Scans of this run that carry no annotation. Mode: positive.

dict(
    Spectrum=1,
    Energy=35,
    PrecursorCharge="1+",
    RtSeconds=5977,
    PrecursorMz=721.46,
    mz=[280.99,286.93,300.85,334.24,358.12,367.20,373.63,405.98,424.39,425.62,429.21,433.60,445.99,479.17,486.14,535.85,548.94,561.53,563.32,589.28,594.24,595.78,601.58,605.05,621.35,625.74,637.60,653.98,657.96,664.57,665.47,684.12,685.65,702.38,703.23,721.47],
    I=[132,102,103,87,130,131,150,109,121,105,86,185,130,196,100,102,122,139,155,129,134,108,205,185,131,83,188,999,84,210,86,173,191,616,127,110]
)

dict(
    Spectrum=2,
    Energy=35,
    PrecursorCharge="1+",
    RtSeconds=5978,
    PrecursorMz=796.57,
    mz=[239.18,279.31,313.61,334.31,341.44,365.27,410.48,419.60,431.31,438.21,439.88,482.40,489.37,497.62,498.69,506.51,514.39,529.60,547.47,577.63,595.37,614.16,629.57,633.51,636.13,647.67,651.81,666.44,675.53,729.61,738.52,742.81,750.13,752.36,760.59,778.35],
    I=[90,141,39,96,48,35,27,52,47,170,105,109,34,26,136,45,61,74,78,90,67,111,275,89,45,25,167,66,123,270,39,115,28,329,212,999]
)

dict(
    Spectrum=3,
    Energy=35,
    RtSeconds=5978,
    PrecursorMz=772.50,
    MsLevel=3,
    mz=[249.23,337.24,399.31,491.25,611.73,613.70,631.54,632.54,656.64,736.60,754.42],
    I=[42,179,48,43,70,225,586,254,65,106,999]
)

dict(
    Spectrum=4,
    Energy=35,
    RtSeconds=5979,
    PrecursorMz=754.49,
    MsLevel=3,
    mz=[295.45,491.35,613.60,736.49],
    I=[22,110,999,219]
)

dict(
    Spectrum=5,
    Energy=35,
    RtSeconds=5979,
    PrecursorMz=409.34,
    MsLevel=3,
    mz=[309.22,353.40],
    I=[24,999]
)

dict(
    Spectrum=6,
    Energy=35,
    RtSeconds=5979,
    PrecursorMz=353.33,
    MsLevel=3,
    mz=[193.75,194.96,279.54,317.39,335.18],
    I=[279,591,551,199,999]
)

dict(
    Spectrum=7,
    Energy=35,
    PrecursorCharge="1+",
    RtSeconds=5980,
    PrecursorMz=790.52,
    mz=[491.30,531.62,613.57,614.48,632.05,632.70,654.42,672.40,677.69,723.87,729.70,731.66,736.35,753.92,754.56,772.29,772.95,773.72],
    I=[249,104,311,258,474,160,406,347,67,25,74,37,167,151,835,999,131,37]
)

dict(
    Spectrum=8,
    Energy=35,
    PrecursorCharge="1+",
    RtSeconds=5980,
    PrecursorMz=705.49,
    mz=[262.36,319.31,337.09,353.28,354.32,375.36,393.34,409.35,410.34,411.22,427.33,547.42,549.67,565.45,576.71,605.49,606.39,607.57,621.72,687.60,688.56,690.06],
    I=[20,94,30,642,131,78,39,999,211,29,25,133,24,58,33,135,53,61,29,140,118,22]
)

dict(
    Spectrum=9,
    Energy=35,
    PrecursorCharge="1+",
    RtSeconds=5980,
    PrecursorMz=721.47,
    mz=[233.28,325.08,356.78,401.12,415.95,425.40,431.90,463.45,490.08,504.55,505.90,515.20,527.63,530.53,541.51,561.45,563.54,576.12,590.40,591.45,605.71,611.43,619.31,620.94,638.13,653.86,654.65,661.34,664.64,672.74,683.56,684.64,689.23,699.15,702.53,703.69],
    I=[78,115,103,157,104,191,71,140,122,208,304,121,85,127,114,87,71,332,155,80,157,204,107,142,439,692,217,105,222,133,97,401,124,113,999,378]
)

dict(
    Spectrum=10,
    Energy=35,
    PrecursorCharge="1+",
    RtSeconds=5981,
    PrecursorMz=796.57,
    mz=[283.43,333.98,336.48,423.50,426.31,442.59,500.21,529.56,547.27,574.56,629.37,655.65,681.75,740.51,751.88,760.61,777.93,778.76],
    I=[90,74,199,543,140,163,293,590,170,228,105,355,153,121,293,999,829,439]
)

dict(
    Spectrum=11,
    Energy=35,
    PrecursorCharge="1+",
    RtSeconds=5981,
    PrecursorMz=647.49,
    mz=[217.20,231.22,261.36,275.40,305.12,323.35,329.50,351.39,353.35,387.17,429.31,445.55,451.15,453.31,459.76,485.37,491.63,503.64,505.37,509.38,513.68,521.31,527.77,529.45,531.45,547.60,559.46,583.55,585.56,587.59,601.43,629.58,630.68],
    I=[33,24,22,44,20,50,22,202,22,23,35,29,32,40,42,49,42,36,47,27,114,34,27,25,199,21,65,39,43,44,96,999,45]
)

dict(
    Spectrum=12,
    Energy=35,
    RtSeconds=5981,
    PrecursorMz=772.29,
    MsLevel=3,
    mz=[205.16,254.76,275.09,295.08,352.11,442.50,521.47,613.44,631.47,710.46,754.04,754.86],
    I=[59,60,55,101,187,57,55,247,999,245,715,420]
)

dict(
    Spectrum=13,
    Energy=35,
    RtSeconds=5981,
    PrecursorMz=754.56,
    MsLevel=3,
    mz=[337.52,430.67,491.42,613.65,736.68],
    I=[44,90,365,999,342]
)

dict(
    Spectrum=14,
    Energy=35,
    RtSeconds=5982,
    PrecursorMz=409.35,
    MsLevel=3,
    mz=[251.45,335.43,353.26,354.14],
    I=[113,62,999,150]
)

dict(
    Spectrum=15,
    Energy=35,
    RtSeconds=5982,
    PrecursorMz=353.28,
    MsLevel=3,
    mz=[235.40,317.26,335.41],
    I=[397,193,999]
)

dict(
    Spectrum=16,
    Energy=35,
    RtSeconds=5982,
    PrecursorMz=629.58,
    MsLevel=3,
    mz=[162.89,172.13,277.39,292.08,365.40,389.27,415.49,449.40,530.64,537.07,555.26,573.61,593.71,611.47],
    I=[99,77,841,357,555,197,101,632,413,305,327,925,530,999]
)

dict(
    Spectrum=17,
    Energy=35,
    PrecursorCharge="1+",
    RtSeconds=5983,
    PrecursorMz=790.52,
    mz=[491.44,535.39,613.38,614.48,617.06,631.65,632.40,649.34,654.57,672.30,703.05,736.27,754.37,772.36,773.67],
    I=[76,22,92,174,24,76,370,22,232,199,30,64,999,872,26]
)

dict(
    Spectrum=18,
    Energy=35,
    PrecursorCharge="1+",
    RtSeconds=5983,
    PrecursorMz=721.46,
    mz=[267.14,277.05,282.97,335.26,368.39,370.81,390.25,490.13,531.39,549.82,625.00,635.83,638.10,654.18,658.77,685.55,703.84],
    I=[104,347,469,522,492,166,711,589,843,919,999,212,248,462,347,443,381]
)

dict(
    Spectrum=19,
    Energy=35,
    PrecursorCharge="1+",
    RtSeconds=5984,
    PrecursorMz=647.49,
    mz=[227.02,271.13,277.15,293.18,295.15,305.13,325.42,327.87,335.07,351.38,353.53,361.35,381.15,415.47,421.14,433.52,451.67,458.04,477.44,489.60,491.70,503.48,513.61,519.39,531.52,537.70,547.45,555.61,575.33,583.57,591.47,601.50,611.61,629.53],
    I=[26,24,45,35,104,29,21,24,45,27,36,21,49,25,51,51,33,27,55,101,20,26,30,62,171,32,44,21,43,41,57,62,215,999]
)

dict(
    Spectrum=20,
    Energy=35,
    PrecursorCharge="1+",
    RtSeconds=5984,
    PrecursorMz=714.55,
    mz=[227.15,351.48,353.24,368.74,370.26,419.30,435.19,439.19,451.52,479.60,483.58,489.47,490.42,495.52,507.42,508.46,521.17,525.16,529.63,530.38,547.44,548.47,552.97,560.00,566.61,611.48,612.43,629.44,630.53,647.49,648.49,660.55,665.61,666.57,683.56,699.41],
    I=[143,200,367,66,80,68,116,163,77,69,78,128,101,70,999,679,215,141,381,624,755,650,72,96,99,108,151,836,808,798,762,66,312,130,121,81]
)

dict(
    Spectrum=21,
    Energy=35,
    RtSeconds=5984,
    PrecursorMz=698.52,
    mz=[277.45,283.18,325.02,368.60,374.38,423.31,430.21,440.89,505.26,527.72,544.43,545.66,549.47,559.51,585.91,625.74,627.56,645.24,648.75,662.29,666.78,681.19],
    I=[178,146,173,180,348,158,120,220,210,999,851,222,215,257,483,116,108,443,360,78,118,289]
)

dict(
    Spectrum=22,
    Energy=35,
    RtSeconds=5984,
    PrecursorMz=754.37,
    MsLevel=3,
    mz=[491.22,613.61],
    I=[77,999]
)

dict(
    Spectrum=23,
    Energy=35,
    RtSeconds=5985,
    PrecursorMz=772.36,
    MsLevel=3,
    mz=[351.45,396.32,492.11,527.30,613.48,614.45,631.46,632.48,736.53,753.97,754.60],
    I=[32,50,179,81,314,117,999,23,34,189,458]
)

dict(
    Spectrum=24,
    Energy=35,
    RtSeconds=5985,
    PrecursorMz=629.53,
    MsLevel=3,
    mz=[219.04,235.20,239.25,243.41,277.38,284.79,317.88,349.47,401.56,409.81,435.20,443.56,475.68,483.69,491.46,501.66,513.30,517.69,525.92,555.74,573.06,573.80,593.71,611.50,612.17],
    I=[93,30,76,80,114,74,66,99,29,68,179,90,76,82,162,41,29,69,37,348,29,266,96,999,25]
)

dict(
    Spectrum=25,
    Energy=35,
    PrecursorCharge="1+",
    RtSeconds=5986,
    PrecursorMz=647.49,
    mz=[267.26,277.39,335.40,351.27,353.34,379.33,385.42,401.47,421.48,435.48,439.61,463.63,471.47,477.50,479.55,481.44,489.35,513.58,519.53,531.54,545.71,546.85,547.56,555.59,593.78,601.68,611.54,629.55],
    I=[25,29,28,108,40,35,45,35,26,41,37,21,22,92,32,22,43,23,45,224,25,23,43,46,40,83,240,999]
)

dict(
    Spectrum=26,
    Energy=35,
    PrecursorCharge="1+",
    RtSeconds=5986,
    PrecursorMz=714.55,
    mz=[228.89,269.32,270.85,309.44,351.31,353.28,354.39,447.30,489.61,490.40,505.49,506.46,507.47,508.52,511.52,514.39,516.65,524.45,525.73,529.50,530.52,547.43,548.53,565.40,601.65,611.49,612.75,629.46,630.57,640.19,647.43,648.47,665.63,666.55,697.36,698.27],
    I=[74,106,48,46,130,325,99,51,71,93,40,48,999,481,43,42,62,40,55,548,206,785,590,96,54,128,69,496,563,47,482,367,62,47,84,57]
)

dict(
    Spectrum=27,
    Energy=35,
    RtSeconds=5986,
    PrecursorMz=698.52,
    mz=[337.18,367.32,383.32,389.50,419.07,421.54,423.44,459.08,462.98,491.72,492.67,501.14,505.59,511.34,527.47,562.35,563.49,574.85,577.45,584.70,589.49,595.49,599.66,610.31,645.40,649.81,657.45,663.32,671.60,679.46,680.91,681.88],
    I=[50,191,450,158,430,100,622,125,69,152,157,44,361,342,133,229,34,106,177,50,177,69,323,294,999,178,105,837,95,819,113,341]
)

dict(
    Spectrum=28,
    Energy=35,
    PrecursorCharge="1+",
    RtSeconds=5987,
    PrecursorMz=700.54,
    mz=[315.19,326.89,333.23,335.38,337.42,353.43,365.35,391.52,396.74,405.50,407.16,425.46,430.91,445.03,451.33,463.14,475.45,485.76,515.42,521.74,563.37,575.54,577.52,578.70,579.44,589.06,589.70,591.51,597.59,603.47,625.54,649.66,653.83,683.64,684.76,685.56],
    I=[110,74,67,286,88,113,113,425,84,71,85,83,75,130,161,90,130,108,71,77,309,237,392,108,69,122,431,148,120,467,83,108,75,160,248,999]
)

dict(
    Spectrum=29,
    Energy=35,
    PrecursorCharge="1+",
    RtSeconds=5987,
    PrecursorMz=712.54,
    mz=[259.52,323.30,333.40,351.36,367.44,383.71,407.42,423.49,431.48,453.39,463.55,487.38,503.46,505.40,515.50,522.34,523.61,527.45,529.35,530.44,545.50,550.70,563.62,600.80,607.84,617.69,627.68,640.34,644.93,645.69,649.39,663.32,666.47,681.65,694.38,695.34],
    I=[362,113,58,322,156,151,134,334,66,128,223,206,133,511,86,176,99,184,65,63,999,146,232,120,230,195,391,140,533,298,56,89,148,103,78,157]
)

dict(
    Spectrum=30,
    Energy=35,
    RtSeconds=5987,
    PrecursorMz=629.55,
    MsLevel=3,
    mz=[213.07,269.00,277.32,279.33,283.39,287.31,289.32,291.18,293.39,295.34,297.20,321.13,331.34,343.42,351.59,367.13,369.33,385.38,387.45,389.45,395.32,399.47,421.22,453.35,457.36,481.51,483.37,491.77,499.78,503.49,515.60,517.39,537.36,555.50,573.64,611.55],
    I=[30,31,174,24,64,40,87,65,113,102,55,22,73,73,93,49,25,60,56,31,52,101,47,31,181,49,56,36,60,69,44,60,216,228,195,999]
)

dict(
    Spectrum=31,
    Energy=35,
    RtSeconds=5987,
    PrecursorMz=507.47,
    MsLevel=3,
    mz=[173.06,181.07,223.22,229.29,243.02,251.19,279.35,307.47,415.29,426.90,449.23,451.51,489.41],
    I=[197,284,258,368,192,170,619,291,407,59,86,276,999]
)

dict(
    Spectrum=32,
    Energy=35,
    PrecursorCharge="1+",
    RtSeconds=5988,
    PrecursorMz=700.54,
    mz=[277.12,337.11,349.53,353.24,389.49,391.54,405.65,407.35,489.50,505.34,506.64,507.41,531.18,543.39,546.38,547.49,575.55,581.17,587.55,596.24,599.47,601.51,602.62,613.57,615.51,625.56,629.54,647.56,654.61,657.47,658.28,664.53,670.68,681.65,682.40,683.58],
    I=[134,81,51,74,56,72,48,111,74,55,83,233,51,110,93,490,171,49,49,53,51,72,59,148,128,49,603,999,80,74,48,273,51,301,114,65]
)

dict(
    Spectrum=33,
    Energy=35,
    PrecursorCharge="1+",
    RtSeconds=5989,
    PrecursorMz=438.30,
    mz=[266.26,284.35,395.22,420.30],
    I=[50,292,25,999]
)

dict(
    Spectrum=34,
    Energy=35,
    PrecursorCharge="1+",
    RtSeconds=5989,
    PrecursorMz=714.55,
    mz=[227.11,267.42,269.27,351.41,353.23,370.00,387.48,416.23,419.32,423.43,455.63,476.81,489.33,507.47,508.46,523.45,525.46,526.45,529.45,530.41,547.50,548.51,566.43,594.61,611.57,612.59,629.60,630.55,647.35,648.56,662.58,665.52,666.78,683.72,696.78,697.56],
    I=[38,35,65,176,171,62,33,35,35,38,40,35,143,999,393,63,73,82,380,73,604,341,42,35,74,92,515,348,352,381,47,84,86,43,50,131]
)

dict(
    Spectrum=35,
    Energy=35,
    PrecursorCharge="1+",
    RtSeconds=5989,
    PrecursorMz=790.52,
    mz=[283.32,387.36,435.44,438.57,492.58,532.50,576.11,582.56,585.78,591.24,614.35,615.47,624.44,632.50,633.32,642.44,654.70,655.46,672.43,673.50,729.79,736.69,737.37,754.65,755.44,758.11,760.58,772.28,773.42,774.32,774.95],
    I=[107,37,27,33,77,46,112,50,33,27,137,369,24,464,474,26,192,177,148,82,58,23,132,204,583,25,127,238,999,153,62]
)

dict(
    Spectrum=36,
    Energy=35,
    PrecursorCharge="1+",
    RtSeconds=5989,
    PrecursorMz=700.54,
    mz=[252.23,261.15,269.05,318.95,333.47,335.27,352.38,389.43,391.31,397.19,409.28,427.58,463.00,463.60,484.53,503.68,508.38,509.34,563.47,572.54,573.53,575.34,577.51,587.54,589.56,603.58,613.40,616.07,621.08,642.03,648.09,648.99,649.62,683.86,684.92,685.59],
    I=[166,88,124,113,148,744,109,253,475,189,137,99,101,94,115,147,136,105,853,108,255,203,355,185,607,701,170,126,90,250,120,112,196,318,415,999]
)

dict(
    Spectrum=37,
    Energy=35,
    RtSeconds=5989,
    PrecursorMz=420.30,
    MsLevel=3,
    mz=[266.34],
    I=[999]
)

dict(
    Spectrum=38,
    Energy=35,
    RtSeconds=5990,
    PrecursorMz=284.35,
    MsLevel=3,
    mz=[83.81,97.03,98.13,211.98,240.39,266.42],
    I=[55,154,43,119,111,999]
)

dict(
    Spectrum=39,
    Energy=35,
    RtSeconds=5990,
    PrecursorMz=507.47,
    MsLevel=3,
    mz=[166.81,233.08,242.80,245.23,261.18,279.30,317.50,392.74,477.68,489.42],
    I=[393,77,135,222,122,497,309,379,243,999]
)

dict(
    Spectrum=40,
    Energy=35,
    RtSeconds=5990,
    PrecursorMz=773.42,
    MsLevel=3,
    mz=[351.44,632.73,655.47,713.42,737.42,754.54,755.67],
    I=[870,868,190,446,688,578,999]
)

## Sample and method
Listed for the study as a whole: food metagenome, blank sample
Mass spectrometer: LTQ-FT (Thermo Fisher Scientific)
Run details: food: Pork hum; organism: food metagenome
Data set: Untargeted metabolome analysis of foods using LC-MS (1)
